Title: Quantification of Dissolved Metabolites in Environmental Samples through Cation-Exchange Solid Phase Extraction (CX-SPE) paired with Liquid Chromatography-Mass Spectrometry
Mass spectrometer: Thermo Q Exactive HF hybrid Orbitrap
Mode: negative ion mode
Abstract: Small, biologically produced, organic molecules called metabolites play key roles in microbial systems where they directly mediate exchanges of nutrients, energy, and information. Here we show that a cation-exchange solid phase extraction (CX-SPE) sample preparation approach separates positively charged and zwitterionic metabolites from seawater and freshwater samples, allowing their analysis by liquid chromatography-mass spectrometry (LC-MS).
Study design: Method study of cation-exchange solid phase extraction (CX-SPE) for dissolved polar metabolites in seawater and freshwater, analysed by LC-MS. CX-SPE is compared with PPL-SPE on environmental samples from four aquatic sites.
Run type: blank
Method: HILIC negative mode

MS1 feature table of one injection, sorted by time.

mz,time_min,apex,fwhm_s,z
254.104,5.72,3.5e4,18,-
227.182,5.73,4.8e4,14,-
228.205,5.73,4.6e4,28,-
185.154,5.73,4.2e4,59,-
154.014,5.73,3.5e4,8,-
418.188,5.73,3.4e4,13,-
71.013,5.75,5.9e4,97,-
312.172,5.75,4.8e4,110,-
94.962,5.75,4.8e4,43,-
225.077,5.75,4.5e4,73,-
172.142,5.75,3.7e4,23,-
293.176,5.76,1.1e5,113,-
139.937,5.76,4.0e4,16,-
155.001,5.76,3.7e4,4,-
275.092,5.76,3.6e4,8,-
117.928,5.76,3.4e4,31,-
61.027,5.78,5.6e4,14,-
214.081,5.79,1.9e5,14,-
265.157,5.79,5.0e4,110,-
207.050,5.79,3.6e4,27,-
378.146,5.81,6.0e4,11,-
243.100,5.81,5.2e4,13,-
176.057,5.81,4.7e4,34,-
392.997,5.81,3.4e4,40,-
201.998,5.83,5.1e4,15,-
122.035,5.84,2.5e5,8,-
164.082,5.84,7.5e4,26,-
228.089,5.84,7.3e4,18,-
199.073,5.84,5.5e4,25,-
137.046,5.84,5.1e4,16,-
241.085,5.84,5.1e4,8,-
146.046,5.84,4.9e4,20,-
223.074,5.84,4.5e4,8,-
149.083,5.84,4.4e4,32,-
90.027,5.84,4.2e4,26,-
93.045,5.84,4.1e4,21,-
193.073,5.84,3.8e4,9,-
201.089,5.84,3.6e4,8,-
176.094,5.84,3.6e4,8,-
167.053,5.86,1.3e5,6,-
141.000,5.86,1.1e5,9,-
221.154,5.87,5.3e4,50,-
117.045,5.87,5.2e4,34,-
366.036,5.87,3.9e4,6,-
242.104,5.87,3.5e4,6,-
230.105,5.89,5.5e4,25,-
205.073,5.89,4.3e4,16,-
179.057,5.89,3.6e4,29,-
251.105,5.89,3.5e4,6,-
153.981,5.91,3.9e4,16,-
79.956,5.92,2.0e5,14,-
328.156,5.92,5.7e4,27,-
233.155,5.94,6.4e4,69,-
285.271,5.94,3.7e4,39,-
386.183,5.94,3.6e4,49,-
178.061,5.94,3.5e4,20,-
103.039,5.94,3.4e4,27,-
164.035,5.95,2.5e5,25,-
214.080,5.95,2.3e5,112,-
132.867,5.95,9.8e4,77,-
191.009,5.95,9.0e4,33,-
212.133,5.97,7.2e4,55,-
120.044,5.97,7.0e4,21,-
112.039,5.97,5.3e4,20,-
189.089,5.97,3.8e4,10,-
125.071,5.97,3.7e4,14,-
152.035,5.97,3.7e4,8,-
126.030,5.97,3.6e4,24,-
135.044,5.97,3.5e4,8,-
141.000,5.98,1.4e5,66,-
167.053,5.98,1.3e5,8,-
214.081,6.00,2.3e5,7,-
90.009,6.00,2.1e5,17,-
79.956,6.00,2.1e5,14,-
210.059,6.00,2.0e5,26,-
76.987,6.00,1.0e5,8,-
200.094,6.00,9.9e4,10,-
94.040,6.00,8.0e4,7,-
226.018,6.00,6.5e4,21,-
123.019,6.00,5.6e4,21,-
155.035,6.00,4.9e4,38,-
93.020,6.00,4.8e4,15,-
93.017,6.00,4.0e4,33,-
95.024,6.02,2.5e5,5,-
107.024,6.02,2.3e5,5,-
93.008,6.02,2.2e5,4,-
111.055,6.02,2.2e5,10,-
108.056,6.02,2.1e5,4,-
123.067,6.02,2.1e5,5,-
99.019,6.02,2.0e5,8,-
162.067,6.02,2.0e5,17,-
177.078,6.02,2.0e5,8,-
175.062,6.02,2.0e5,8,-
138.066,6.02,1.9e5,9,-
67.029,6.02,1.9e5,4,-
96.056,6.02,1.9e5,10,-
135.067,6.02,1.9e5,8,-
97.040,6.02,1.9e5,8,-
69.008,6.02,1.9e5,8,-
173.083,6.02,1.9e5,10,-
116.024,6.02,1.8e5,8,-
144.056,6.02,1.8e5,8,-
189.078,6.02,1.7e5,14,-
149.046,6.02,1.6e5,8,-
162.078,6.02,1.6e5,10,-
146.071,6.02,1.5e5,10,-
198.078,6.02,1.5e5,10,-
172.062,6.02,1.5e5,9,-
104.024,6.02,1.5e5,8,-
161.083,6.02,1.3e5,8,-
190.073,6.02,1.3e5,9,-
185.082,6.02,1.3e5,16,-
121.040,6.02,1.2e5,21,-
79.029,6.02,1.2e5,5,-
134.071,6.02,1.2e5,10,-
111.019,6.02,1.2e5,15,-
160.062,6.02,1.1e5,11,-
202.073,6.02,1.1e5,5,-
117.020,6.02,1.1e5,8,-
125.035,6.02,1.0e5,8,-
225.089,6.02,1.0e5,24,-
161.046,6.02,1.0e5,8,-
158.046,6.02,1.0e5,5,-
135.055,6.02,9.7e4,10,-
148.062,6.02,9.0e4,4,-
210.078,6.02,8.9e4,28,-
156.056,6.02,8.7e4,8,-
174.067,6.02,8.0e4,20,-
135.030,6.02,7.2e4,21,-
127.050,6.02,7.1e4,10,-
151.062,6.02,6.8e4,19,-
122.071,6.02,6.8e4,9,-
158.072,6.02,6.7e4,25,-
211.074,6.02,6.5e4,16,-
150.030,6.02,5.6e4,17,-
178.073,6.02,5.2e4,7,-
193.073,6.02,5.2e4,8,-
146.046,6.02,5.1e4,8,-
200.057,6.02,4.9e4,26,-
326.188,6.02,4.6e4,66,-
140.046,6.02,4.3e4,33,-
100.003,6.02,4.1e4,34,-
182.047,6.02,3.9e4,13,-
96.019,6.02,3.5e4,11,-
180.077,6.02,3.4e4,5,-
61.001,6.03,2.1e5,6,-
101.023,6.05,8.5e4,65,-
91.039,6.05,5.7e4,19,-
171.831,6.05,4.4e4,60,-
119.060,6.06,1.2e5,8,-
167.053,6.06,1.1e5,7,-
174.078,6.06,1.0e5,11,-
61.027,6.06,7.6e4,16,-
204.089,6.06,7.3e4,38,-
142.040,6.06,6.9e4,6,-
134.059,6.06,6.3e4,25,-
187.073,6.06,5.7e4,16,-
269.103,6.06,5.1e4,22,-
227.105,6.06,4.8e4,9,-
199.062,6.06,4.5e4,59,-
172.070,6.06,3.8e4,12,-
474.287,6.06,3.3e4,11,-
216.089,6.08,1.2e5,9,-
215.128,6.09,6.1e4,37,-
125.899,6.09,4.8e4,20,-
158.035,6.09,4.6e4,12,-
215.081,6.09,3.5e4,9,-
471.943,6.11,6.3e4,7,-
117.091,6.11,6.1e4,41,-
239.113,6.11,5.8e4,155,-
61.998,6.11,5.8e4,8,-
292.192,6.11,3.9e4,29,-
227.181,6.12,5.8e4,33,-
82.960,6.12,4.7e4,27,-
239.093,6.12,4.1e4,25,-
145.983,6.12,3.4e4,24,-
61.036,6.14,7.4e4,44,-
129.055,6.16,6.9e4,116,-
212.017,6.16,6.7e4,102,-
258.921,6.16,5.3e4,85,-
157.086,6.16,5.2e4,86,-
99.044,6.16,4.8e4,60,-
139.975,6.16,4.4e4,15,-
61.010,6.16,4.0e4,25,-
207.050,6.16,3.8e4,44,-
107.060,6.17,6.2e4,29,-
212.016,6.17,5.3e4,8,-
419.187,6.17,5.1e4,36,-
100.960,6.17,4.7e4,114,-
139.937,6.17,3.9e4,28,-
382.207,6.17,3.4e4,19,-
198.954,6.19,3.7e4,9,-
219.008,6.20,4.5e4,7,-
151.051,6.20,3.4e4,10,-
61.027,6.22,6.4e4,11,-
215.010,6.22,4.7e4,33,-
94.996,6.22,3.9e4,45,-
254.104,6.24,3.5e4,19,-
61.004,6.25,4.7e4,13,-
98.966,6.25,3.5e4,8,-
